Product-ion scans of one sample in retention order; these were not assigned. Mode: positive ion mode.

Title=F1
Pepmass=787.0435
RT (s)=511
> 787.044|100
> 784.066|28
> 784.566|20
> 750.589|16
> 785.069|11
> 588.538|10
> 260.238|8
> 117.092|6
> 751.596|6
> 589.541|5
> 606.545|4
> 244.167|4
> 783.578|4
> 261.220|3
> 243.211|3
> 175.133|3
> 278.245|3
> 447.290|3
> 186.122|3
> 302.208|2
> 752.587|2
> 389.250|2
> 273.188|2
> 215.144|2
> 563.381|2
> 768.586|2
> 328.322|2
> 607.550|2

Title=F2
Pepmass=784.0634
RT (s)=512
> 784.061|100
> 780.463|35
> 260.238|32
> 750.582|23
> 563.382|23
> 781.583|22
> 175.134|21
> 243.211|19
> 588.537|19
> 117.091|18
> 389.244|16
> 606.542|15
> 505.338|15
> 233.177|14
> 737.500|13
> 447.299|13
> 751.602|13
> 679.459|12
> 621.423|11
> 215.141|11
> 328.321|10
> 589.541|10
> 570.523|9
> 81.033|9
> 506.354|9
> 776.546|9
> 244.165|9
> 313.202|8

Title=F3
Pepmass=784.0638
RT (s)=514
> 784.061|100
> 780.464|22
> 273.187|21
> 117.090|18
> 447.292|16
> 175.133|15
> 781.578|15
> 782.086|14
> 505.336|14
> 302.208|13
> 775.547|12
> 621.415|11
> 260.237|10
> 737.501|10
> 750.591|9
> 563.381|9
> 776.045|9
> 233.178|9
> 360.248|9
> 244.168|8
> 588.538|8
> 215.145|8
> 781.461|8
> 679.461|7
> 389.250|7
> 331.230|7
> 186.128|7
> 101.097|6

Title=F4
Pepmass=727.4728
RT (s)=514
> 727.473|100
> 724.998|38
> 725.496|31
> 87.045|20
> 704.977|5
> 117.091|5
> 200.122|5
> 229.144|5
> 417.256|5
> 227.128|4
> 81.033|4
> 175.132|4
> 203.125|4
> 233.170|3
> 704.465|3
> 725.927|3
> 108.084|3
> 287.187|3
> 319.185|3
> 258.161|2
> 691.498|2
> 88.046|2
> 720.571|2
> 309.270|2
> 724.935|2
> 145.087|2
> 299.145|2
> 707.517|2

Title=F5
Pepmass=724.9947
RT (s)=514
> 87.043|100
> 724.996|65
> 722.514|38
> 723.020|26
> 229.141|18
> 704.459|18
> 721.513|17
> 117.092|16
> 723.428|15
> 704.981|15
> 233.176|13
> 83.086|12
> 199.144|11
> 204.149|11
> 175.141|10
> 145.087|10
> 675.946|10
> 417.248|10
> 722.723|10
> 99.082|10
> 475.295|10
> 137.101|9
> 195.149|9
> 200.121|8
> 721.605|8
> 157.120|8
> 291.216|7
> 467.259|7

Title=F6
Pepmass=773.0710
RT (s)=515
> 117.090|100
> 244.166|88
> 273.186|80
> 215.145|79
> 175.133|70
> 186.125|67
> 233.175|54
> 505.331|48
> 115.077|48
> 447.295|47
> 101.097|47
> 389.252|46
> 157.117|44
> 679.459|42
> 99.081|41
> 302.208|41
> 621.413|39
> 291.218|35
> 563.380|33
> 360.252|33
> 737.504|32
> 87.045|30
> 387.236|28
> 81.032|28
> 331.205|26
> 302.706|24
> 185.116|23
> 738.501|22

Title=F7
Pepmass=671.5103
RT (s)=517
> 369.225|100
> 227.130|93
> 387.235|73
> 653.503|69
> 341.303|67
> 669.932|50
> 669.431|41
> 388.245|39
> 511.399|37
> 245.137|36
> 189.113|36
> 125.096|32
> 483.404|32
> 171.100|31
> 395.278|30
> 484.403|29
> 654.513|28
> 143.109|18
> 669.505|17
> 135.115|17
> 370.233|16
> 417.229|16
> 317.173|16
> 512.402|16
> 97.100|15
> 357.278|15
> 668.463|12
> 371.235|12

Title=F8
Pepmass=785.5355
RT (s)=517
> 785.532|100
> 783.059|21
> 783.555|20
> 447.296|14
> 621.416|14
> 563.375|14
> 337.108|13
> 117.091|13
> 679.463|13
> 389.254|11
> 505.340|11
> 387.239|9
> 737.501|9
> 365.144|9
> 87.044|9
> 175.130|9
> 782.564|8
> 244.167|8
> 776.042|8
> 775.548|7
> 561.363|7
> 115.074|7
> 331.231|7
> 273.177|7
> 99.078|7
> 302.211|6
> 331.728|6
> 215.150|6

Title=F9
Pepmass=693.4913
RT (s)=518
> 693.495|100
> 691.465|19
> 690.464|16
> 227.126|7
> 690.518|7
> 211.093|6
> 87.045|5
> 144.068|4
> 691.381|4
> 690.966|4
> 689.475|4
> 388.239|4
> 690.681|4
> 652.235|3
> 207.966|3
> 282.704|3
> 279.231|3
> 124.844|3
> 143.111|3
> 463.285|3
> 161.062|3
> 323.207|3
> 381.347|3
> 399.315|3
> 407.357|3
> 453.433|3
> 505.317|3
> 521.479|3

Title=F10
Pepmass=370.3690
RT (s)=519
> 370.371|100
> 101.060|19
> 129.058|17
> 368.380|15
> 352.360|11
> 321.316|10
> 83.090|10
> 205.198|10
> 296.334|10
> 368.342|10
> 175.077|9
> 368.420|9
> 354.367|9
> 195.174|8
> 229.198|8
> 141.130|8
> 203.028|8
> 353.334|7
> 128.109|6
> 125.099|6
> 287.199|6

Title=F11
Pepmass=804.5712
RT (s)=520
> 117.092|100
> 175.132|55
> 215.145|37
> 186.127|37
> 244.165|32
> 299.137|32
> 447.295|29
> 115.073|28
> 233.174|27
> 331.229|26
> 801.568|25
> 802.526|25
> 81.030|22
> 802.584|22
> 157.103|20
> 291.213|19
> 679.463|19
> 365.137|17
> 99.080|16
> 505.327|16
> 604.415|16
> 302.214|15
> 273.185|14
> 563.361|14
> 801.498|14
> 800.521|13
> 621.415|12
> 795.543|12

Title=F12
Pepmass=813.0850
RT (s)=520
> 809.464|100
> 813.085|63
> 810.464|42
> 175.134|24
> 186.127|22
> 117.092|20
> 337.106|19
> 497.324|19
> 811.471|18
> 365.133|18
> 811.565|16
> 809.593|13
> 471.343|13
> 810.596|12
> 101.095|11
> 679.461|10
> 447.302|10
> 621.421|10
> 505.341|9
> 810.639|9
> 87.045|9
> 737.506|9
> 273.191|9
> 498.318|8
> 787.530|8
> 563.378|7
> 651.359|7
> 804.563|7

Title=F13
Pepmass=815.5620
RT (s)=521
> 815.563|100
> 813.085|17
> 813.589|17
> 117.093|6
> 497.319|6
> 355.029|5
> 498.336|5
> 337.104|5
> 338.106|3
> 795.544|3
> 505.337|3
> 621.421|3
> 175.134|2
> 727.427|2
> 233.173|2
> 353.012|2
> 263.016|2
> 639.344|2
> 389.259|2
> 563.375|2
> 244.166|2
> 737.500|2
> 234.174|2
> 448.292|2
> 302.214|1
> 331.210|1
> 87.042|1
> 805.071|1

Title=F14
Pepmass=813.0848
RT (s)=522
> 813.083|100
> 497.323|86
> 337.107|81
> 498.327|40
> 809.463|31
> 117.090|29
> 175.132|27
> 263.017|22
> 157.123|19
> 99.080|19
> 447.300|18
> 811.117|18
> 810.468|17
> 355.030|16
> 244.167|16
> 811.521|16
> 621.424|14
> 505.338|14
> 338.105|13
> 564.384|13
> 810.614|13
> 233.176|12
> 809.588|11
> 217.014|11
> 389.252|11
> 737.507|11
> 101.099|11
> 302.204|11

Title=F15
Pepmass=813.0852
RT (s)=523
> 813.088|100
> 447.293|22
> 175.132|21
> 117.089|21
> 505.340|20
> 621.419|18
> 389.251|16
> 563.379|16
> 737.501|15
> 679.465|14
> 811.108|14
> 273.190|12
> 804.567|10
> 233.171|9
> 337.103|9
> 738.507|9
> 805.086|9
> 497.324|9
> 810.607|9
> 302.211|8
> 291.217|8
> 87.042|8
> 809.581|7
> 331.207|7
> 561.362|7
> 564.379|7
> 448.300|7
> 795.546|7

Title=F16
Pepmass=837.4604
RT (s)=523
> 837.463|100
> 835.479|16
> 651.266|9
> 781.411|8
> 635.339|7
> 756.493|7
> 365.142|6
> 725.336|6
> 579.281|4
> 175.130|4
> 834.464|4
> 117.089|4
> 782.420|4
> 835.574|4
> 835.074|3
> 833.571|3
> 309.134|3
> 636.338|3
> 365.194|3
> 707.333|3
> 535.282|3
> 477.213|3
> 505.338|3
> 834.548|3
> 595.201|3
> 81.032|2
> 834.588|2
> 101.094|2

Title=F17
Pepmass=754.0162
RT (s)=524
> 754.012|100
> 87.043|65
> 751.559|55
> 752.040|25
> 733.478|18
> 750.562|16
> 117.088|15
> 203.130|15
> 337.105|14
> 733.990|12
> 751.452|12
> 229.143|11
> 287.183|10
> 341.192|9
> 261.169|8
> 533.331|8
> 284.708|7
> 316.197|7
> 453.243|7
> 734.493|7
> 145.085|7
> 161.101|6
> 371.239|6
> 430.310|6
> 471.290|6
> 501.279|6
> 313.183|6

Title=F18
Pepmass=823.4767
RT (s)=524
> 823.481|100
> 821.462|10
> 821.589|7
> 767.418|6
> 819.615|5
> 693.349|5
> 820.575|5
> 819.535|4
> 820.937|4
> 655.507|3
> 609.290|3
> 723.430|3
> 694.343|3
> 768.427|3
> 665.359|3
> 204.157|2
> 613.464|2
> 233.171|2
> 356.031|2
> 365.131|2
> 656.494|2
> 117.095|2
> 355.029|2
> 99.081|2
> 570.391|2
> 545.387|2
> 711.350|2
> 545.343|2

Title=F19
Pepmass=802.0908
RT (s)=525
> 117.091|100
> 244.166|74
> 175.133|71
> 215.146|69
> 273.186|61
> 233.174|53
> 563.380|47
> 505.334|41
> 621.418|39
> 115.075|36
> 302.209|35
> 447.296|33
> 186.124|30
> 99.080|30
> 101.097|29
> 679.465|29
> 737.497|27
> 389.251|26
> 795.546|24
> 87.045|24
> 157.121|23
> 331.218|19
> 291.219|17
> 506.341|17
> 360.252|14
> 564.379|14
> 159.136|14
> 355.036|13

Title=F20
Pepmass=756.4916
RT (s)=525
> 756.497|100
> 754.018|40
> 754.521|27
> 87.045|16
> 337.105|13
> 753.556|6
> 81.030|5
> 99.081|5
> 733.993|5
> 200.121|5
> 177.130|5
> 316.207|4
> 341.198|4
> 244.165|4
> 735.002|4
> 533.330|4
> 139.073|3
> 227.129|3
> 707.456|3
> 754.610|3
> 185.157|3
> 753.455|3
> 233.174|3
> 287.181|3
> 338.103|3
> 441.316|3
> 229.141|3
> 517.381|3

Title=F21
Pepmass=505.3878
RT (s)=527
> 505.386|100
> 503.284|12
> 457.278|6
> 503.378|5
> 193.129|3
> 237.126|3
> 446.781|3
> 337.118|3
> 223.131|3
> 84.070|2
> 503.423|2
> 447.331|2
> 254.252|2
> 231.086|2
> 113.063|2
> 304.065|2
> 161.132|2
> 209.117|2
> 363.926|2
> 81.072|2
> 133.085|2
> 502.261|2
> 149.058|2
> 321.279|2
> 171.061|2
> 255.157|2
> 285.225|2
> 337.174|2

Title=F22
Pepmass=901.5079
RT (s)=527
> 901.506|100
> 816.063|96
> 815.566|90
> 816.570|46
> 899.614|29
> 817.068|23
> 635.349|16
> 899.679|12
> 897.661|12
> 898.629|12
> 579.284|12
> 897.601|11
> 815.996|10
> 817.570|9
> 533.275|9
> 365.966|8
> 636.327|8
> 898.696|8
> 737.505|8
> 899.938|8
> 814.556|7
> 815.490|7
> 337.103|6
> 898.591|6
> 535.284|6
> 591.455|6
> 382.303|6
> 459.344|6

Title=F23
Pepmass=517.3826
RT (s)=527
> 517.388|100
> 233.115|72
> 515.366|29
> 235.132|22
> 515.323|9
> 236.135|6
> 234.120|5
> 251.126|4
> 231.198|3
> 403.383|3
> 336.147|3
> 289.283|3
> 514.336|3
> 134.110|2
> 231.094|2
> 151.110|2
> 514.398|2
> 157.097|2
> 403.990|2
> 323.097|2
> 275.141|2
> 196.139|2
> 207.104|2
> 351.213|2
> 515.461|2
> 155.104|2
> 221.152|2
> 195.132|2

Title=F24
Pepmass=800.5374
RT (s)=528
> 800.538|100
> 117.091|57
> 175.133|40
> 233.177|33
> 563.374|29
> 273.189|28
> 215.147|28
> 244.165|26
> 621.417|25
> 186.123|25
> 505.340|25
> 447.295|25
> 101.096|24
> 389.251|24
> 798.571|22
> 115.075|21
> 157.105|21
> 302.208|20
> 157.122|18
> 99.078|18
> 619.398|17
> 679.469|16
> 737.505|14
> 108.087|13
> 798.059|13
> 506.336|13
> 87.042|13
> 313.199|12

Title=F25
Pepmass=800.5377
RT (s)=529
> 800.539|100
> 117.091|27
> 798.563|24
> 737.498|22
> 186.125|21
> 175.135|21
> 505.340|19
> 798.055|17
> 101.097|17
> 244.169|16
> 447.301|16
> 233.176|15
> 621.417|14
> 563.373|14
> 387.239|14
> 273.185|14
> 87.044|13
> 797.626|13
> 777.535|12
> 735.503|12
> 115.074|12
> 99.080|11
> 796.550|10
> 389.257|10
> 797.557|10
> 679.455|10
> 157.124|10
> 302.209|9

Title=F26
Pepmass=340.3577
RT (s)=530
> 340.357|100
> 338.105|12
> 163.077|3
> 338.346|2
> 116.106|2
> 88.075|1
> 144.137|1
> 105.033|1
> 338.193|1
> 127.101|1
> 279.104|1
> 203.052|1
> 238.250|1
> 147.113|1
> 338.048|1

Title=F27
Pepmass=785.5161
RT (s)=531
> 785.516|100
> 783.538|32
> 87.044|28
> 783.038|28
> 763.008|6
> 763.510|5
> 115.077|5
> 258.163|5
> 762.510|5
> 782.594|4
> 229.141|4
> 81.031|4
> 341.197|4
> 781.566|4
> 782.547|3
> 101.098|3
> 649.414|3
> 233.174|3
> 475.295|3
> 366.147|2
> 316.688|2
> 591.367|2
> 203.124|2
> 200.117|2
> 689.449|2
> 782.882|2
> 175.135|2
> 133.102|2

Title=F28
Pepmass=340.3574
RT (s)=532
> 340.358|100
> 338.110|13
> 163.077|5
> 338.342|2
> 105.033|2
> 88.073|1
> 338.208|1
> 142.117|1
> 86.103|1
> 138.005|1
> 174.051|1
> 303.309|1
> 97.105|1
> 128.090|1
> 95.058|1
> 201.012|1
> 102.096|1
> 161.118|1
> 170.161|1
> 250.174|1
> 295.207|1
> 319.181|1
> 251.016|1
> 83.085|1
> 163.056|1
> 186.192|1
> 135.122|1
> 254.923|1

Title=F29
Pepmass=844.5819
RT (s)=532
> 844.581|100
> 842.600|16
> 842.110|15
> 841.579|5
> 117.090|4
> 233.175|3
> 175.133|3
> 679.460|2
> 563.378|2
> 389.256|2
> 795.550|2
> 505.341|2
> 841.231|2
> 157.116|2
> 87.042|2
> 833.592|2
> 841.145|2
> 101.098|2
> 675.515|2
> 215.143|2
> 115.079|1
> 621.429|1
> 840.925|1
> 99.081|1
> 621.399|1
> 447.288|1
> 251.168|1
> 390.251|1

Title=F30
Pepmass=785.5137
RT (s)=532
> 785.515|100
> 783.539|34
> 783.036|32
> 87.043|27
> 762.512|6
> 763.010|5
> 782.577|4
> 203.125|4
> 200.121|3
> 229.141|3
> 733.990|3
> 781.581|3
> 475.285|2
> 399.242|2
> 705.437|2
> 783.877|2
> 258.166|2
> 415.229|2
> 533.323|2
> 781.501|2
> 233.172|2
> 764.024|2
> 81.032|2
> 255.156|2
> 313.198|2
> 261.146|2
> 287.194|2
> 371.244|2

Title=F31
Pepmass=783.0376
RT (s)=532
> 783.031|100
> 87.043|47
> 780.560|29
> 781.069|23
> 763.024|15
> 779.459|14
> 762.520|11
> 779.500|10
> 233.173|10
> 780.453|10
> 781.492|8
> 411.369|7
> 603.415|7
> 705.386|7
> 101.096|6
> 475.286|6
> 764.006|6
> 733.491|6
> 200.119|6
> 337.107|6
> 763.505|6
> 258.165|5
> 341.201|5
> 619.216|5
> 227.156|4
> 175.137|4
> 778.536|4

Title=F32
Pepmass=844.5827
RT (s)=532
> 844.583|100
> 842.604|24
> 842.108|21
> 841.592|5
> 117.092|3
> 175.135|3
> 233.174|3
> 563.384|3
> 840.579|2
> 505.334|2
> 244.167|2
> 679.454|2
> 186.122|2
> 215.145|1
> 389.252|1
> 842.756|1
> 621.410|1
> 841.105|1
> 273.190|1
> 840.643|1
> 447.294|1
> 833.593|1
> 842.523|1
> 371.235|1
> 302.206|1
> 564.386|1
> 101.098|1
> 842.368|1

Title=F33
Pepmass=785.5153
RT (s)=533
> 785.515|100
> 783.037|35
> 783.537|32
> 87.044|17
> 762.510|6
> 781.565|4
> 763.012|4
> 258.169|4
> 200.124|3
> 203.124|3
> 782.551|3
> 81.033|3
> 117.093|3
> 341.192|2
> 763.518|2
> 533.330|2
> 782.464|2
> 229.133|2
> 734.001|2
> 765.500|2
> 471.252|2
> 201.181|2
> 316.209|2
> 224.167|2
> 287.190|2
> 417.246|2
> 502.290|2
> 690.442|2

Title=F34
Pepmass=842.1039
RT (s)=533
> 842.108|100
> 117.091|55
> 679.464|27
> 621.409|25
> 447.296|25
> 737.517|24
> 175.133|23
> 563.376|21
> 505.325|21
> 233.175|18
> 564.388|17
> 840.119|17
> 389.258|16
> 839.632|15
> 313.201|14
> 302.208|13
> 255.157|13
> 795.559|12
> 738.497|11
> 273.183|11
> 834.090|11
> 331.211|10
> 833.600|9
> 680.463|9
> 545.377|9
> 87.043|9
> 622.425|9
> 361.247|9

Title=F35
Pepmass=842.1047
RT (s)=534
> 842.104|100
> 117.091|31
> 621.413|21
> 839.613|21
> 840.135|20
> 505.336|19
> 447.290|18
> 99.082|17
> 233.173|17
> 679.470|16
> 737.497|15
> 563.376|15
> 244.165|13
> 175.134|12
> 186.120|11
> 87.043|11
> 795.540|11
> 215.143|10
> 273.188|10
> 389.257|8
> 834.091|7
> 115.073|7
> 101.097|7
> 418.301|7
> 360.254|7
> 840.582|7
> 331.221|7
> 302.211|6

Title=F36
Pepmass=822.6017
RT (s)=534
> 233.176|100
> 175.133|83
> 117.092|82
> 291.222|43
> 204.154|39
> 108.086|32
> 195.150|30
> 166.128|24
> 101.096|22
> 320.242|18
> 99.080|17
> 483.346|16
> 137.110|15
> 215.161|15
> 818.586|14
> 87.043|13
> 349.248|13
> 820.589|12
> 115.074|11
> 159.134|11
> 262.197|11
> 819.562|10
> 821.061|9
> 378.282|9
> 599.442|9
> 292.220|9
> 597.422|8
> 329.247|8

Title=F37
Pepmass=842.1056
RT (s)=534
> 842.107|100
> 447.293|24
> 563.372|21
> 505.335|20
> 117.090|20
> 679.466|14
> 795.549|14
> 621.417|14
> 233.173|12
> 737.505|12
> 389.252|12
> 839.576|12
> 175.130|11
> 157.123|10
> 302.207|9
> 99.080|8
> 833.596|8
> 622.427|8
> 244.165|8
> 840.137|7
> 273.193|7
> 331.207|7
> 291.218|7
> 215.145|6
> 564.389|6
> 838.588|6
> 506.335|6
> 840.582|5

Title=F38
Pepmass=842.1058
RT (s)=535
> 842.105|100
> 563.378|22
> 621.425|21
> 447.292|18
> 117.092|18
> 505.336|17
> 679.459|14
> 175.134|13
> 389.254|13
> 795.540|12
> 737.507|10
> 839.629|10
> 244.169|9
> 840.124|9
> 834.097|9
> 233.178|8
> 839.566|8
> 448.299|7
> 273.192|7
> 302.209|6
> 186.124|6
> 331.215|6
> 622.422|6
> 680.468|6
> 313.202|6
> 561.365|5
> 564.377|5
> 833.595|5

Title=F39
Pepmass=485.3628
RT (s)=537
> 485.359|100
> 201.091|32
> 203.107|8
> 207.186|7
> 482.388|7
> 483.396|7
> 232.055|7
> 145.104|6
> 322.227|6
> 221.049|6
> 229.145|6
> 469.393|6
> 279.232|5
> 315.196|5
> 377.019|5
> 155.105|5
> 209.154|5
> 442.302|5
> 196.141|5
> 179.103|4
> 284.295|4
> 319.218|4
> 345.319|4
> 390.389|4
> 431.297|4
> 446.410|4
> 453.252|4
> 119.083|4

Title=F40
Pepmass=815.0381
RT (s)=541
> 815.039|100
> 812.558|45
> 812.055|36
> 813.064|22
> 87.044|20
> 812.627|13
> 791.534|9
> 792.532|8
> 792.042|8
> 258.163|8
> 200.123|7
> 811.618|6
> 203.126|5
> 229.141|4
> 117.094|4
> 475.287|3
> 652.590|3
> 811.544|3
> 649.403|3
> 371.252|3
> 197.112|3
> 175.134|3
> 186.125|2
> 634.580|2
> 763.005|2
> 277.216|2
> 359.211|2
> 81.032|2

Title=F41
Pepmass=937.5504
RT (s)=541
> 937.549|100
> 935.534|45
> 935.459|7
> 765.578|7
> 807.419|7
> 779.419|4
> 767.425|4
> 395.028|4
> 879.491|4
> 751.359|4
> 882.484|4
> 695.293|4
> 881.491|4
> 809.420|3
> 101.069|3
> 307.268|3
> 397.026|3
> 649.284|3
> 251.126|3
> 768.428|3
> 749.353|3
> 766.564|3
> 808.420|3
> 677.338|2
> 825.425|2
> 933.728|2
> 934.659|2
> 843.498|2

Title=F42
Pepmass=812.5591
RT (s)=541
> 812.558|100
> 87.045|90
> 791.532|35
> 809.585|33
> 792.038|29
> 810.583|25
> 229.147|20
> 203.127|16
> 145.085|14
> 99.082|12
> 792.541|11
> 175.138|11
> 359.202|11
> 261.171|9
> 809.521|9
> 117.093|9
> 739.509|9
> 810.084|9
> 762.502|9
> 793.554|8
> 287.184|8
> 399.241|8
> 533.329|8
> 438.301|8
> 157.122|7
> 371.251|7
> 393.261|7
> 458.835|7

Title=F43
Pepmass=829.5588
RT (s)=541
> 829.562|100
> 117.091|35
> 447.291|21
> 101.095|21
> 215.145|18
> 827.083|18
> 175.134|17
> 302.209|16
> 827.577|16
> 87.045|14
> 505.344|14
> 186.126|14
> 273.186|13
> 563.374|13
> 389.251|13
> 621.420|12
> 679.458|11
> 233.173|11
> 652.588|11
> 206.143|10
> 807.059|10
> 99.080|10
> 371.234|10
> 244.165|10
> 255.158|10
> 737.502|9
> 591.371|8
> 680.460|8

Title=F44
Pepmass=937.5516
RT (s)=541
> 937.553|100
> 935.534|53
> 881.492|8
> 807.414|7
> 251.126|6
> 808.423|5
> 825.411|4
> 751.352|4
> 879.459|4
> 765.577|3
> 934.671|3
> 677.288|3
> 935.417|3
> 880.616|3
> 883.498|3
> 395.021|3
> 835.484|3
> 780.444|2
> 933.634|2
> 935.672|2
> 753.366|2
> 806.404|2
> 935.306|2
> 695.299|2
> 305.175|2
> 879.512|2
> 396.030|2
> 935.769|2

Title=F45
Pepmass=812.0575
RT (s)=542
> 812.060|100
> 87.044|61
> 791.532|18
> 792.025|16
> 203.131|16
> 117.088|15
> 809.590|14
> 810.083|11
> 763.517|7
> 233.172|7
> 258.156|7
> 287.198|6
> 337.099|6
> 533.322|6
> 792.549|6
> 157.122|6
> 319.212|6
> 88.050|6
> 154.101|6
> 172.069|5
> 793.040|5
> 810.283|5
> 108.085|5
> 762.507|5
> 808.038|5
> 591.381|5
> 253.195|5
> 808.598|5

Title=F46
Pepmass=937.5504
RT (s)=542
> 937.551|100
> 935.533|20
> 807.409|5
> 881.491|4
> 751.349|4
> 395.023|3
> 825.414|2
> 808.422|2
> 843.493|2
> 649.276|2
> 933.678|2
> 695.280|2
> 882.502|1
> 413.031|1
> 934.687|1
> 621.218|1
> 470.102|1
> 349.122|1
> 723.362|1
> 851.577|1
> 779.409|1
> 526.352|1
> 883.506|1
> 251.126|1
> 842.516|1
> 396.023|1
> 377.194|1
> 935.679|1

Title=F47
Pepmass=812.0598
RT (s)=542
> 812.059|100
> 87.043|47
> 809.592|31
> 792.034|22
> 117.090|16
> 260.240|13
> 791.541|12
> 255.158|9
> 203.130|9
> 341.195|9
> 598.562|9
> 89.054|8
> 309.243|8
> 648.426|8
> 792.536|8
> 325.218|7
> 229.135|7
> 233.175|7
> 740.556|7
> 768.533|7
> 809.519|6
> 99.083|6
> 337.106|6
> 810.531|6
> 145.084|6
> 287.689|6
> 357.788|6
> 810.048|6

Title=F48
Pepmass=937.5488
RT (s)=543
> 937.552|100
> 935.533|17
> 807.416|4
> 881.500|4
> 751.361|2
> 695.284|2
> 935.637|2
> 933.640|2
> 395.023|2
> 882.497|2
> 842.506|2
> 677.284|2
> 779.419|2
> 678.280|1
> 935.414|1
> 933.689|1
> 413.045|1
> 307.265|1
> 621.217|1
> 808.434|1
> 935.714|1
> 277.042|1
> 883.512|1
> 752.343|1
> 825.406|1
> 934.666|1
> 851.057|1
> 649.293|1

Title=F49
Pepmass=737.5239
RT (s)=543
> 262.254|100
> 724.576|34
> 735.454|31
> 544.512|27
> 562.520|24
> 733.993|23
> 206.139|19
> 157.121|18
> 99.080|15
> 735.003|15
> 250.251|15
> 304.267|15
> 734.485|14
> 81.032|8
> 115.074|8
> 293.703|8
> 117.090|8
> 306.275|7
> 735.536|7
> 215.161|7
> 280.266|7
> 411.245|7
> 233.173|6
> 569.314|6
> 147.117|6
> 177.119|6
> 235.164|6
> 342.308|6

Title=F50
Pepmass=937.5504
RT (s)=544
> 937.550|100
> 935.535|8
> 807.418|8
> 751.359|8
> 808.422|6
> 765.578|5
> 881.483|4
> 396.031|4
> 779.423|4
> 677.273|3
> 395.018|3
> 752.360|3
> 933.724|2
> 935.709|2
> 349.020|2
> 809.413|2
> 882.491|2
> 934.673|2
> 265.142|2
> 842.496|2
> 835.473|2
> 133.091|2
> 414.060|2
> 766.571|2
> 307.260|2
> 349.125|2
> 294.047|2
> 843.494|2

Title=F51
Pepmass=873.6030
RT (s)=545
> 873.601|100
> 871.576|76
> 593.276|36
> 533.256|23
> 871.125|16
> 594.279|16
> 592.268|12
> 534.257|10
> 870.569|7
> 460.229|6
> 461.231|5
> 459.219|5
> 117.091|3
> 595.282|3
> 563.377|3
> 505.226|3
> 679.454|3
> 621.416|2
> 519.237|2
> 535.261|2
> 389.255|2
> 233.173|2
> 273.188|2
> 505.336|2
> 737.502|2
> 447.219|2

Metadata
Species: Homo sapiens
MS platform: maXis
Preparation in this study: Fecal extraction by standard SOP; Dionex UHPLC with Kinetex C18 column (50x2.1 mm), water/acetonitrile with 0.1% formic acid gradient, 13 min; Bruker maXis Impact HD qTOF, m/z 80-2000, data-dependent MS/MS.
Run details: material: feces
Title: Danone fermentation study
Accession: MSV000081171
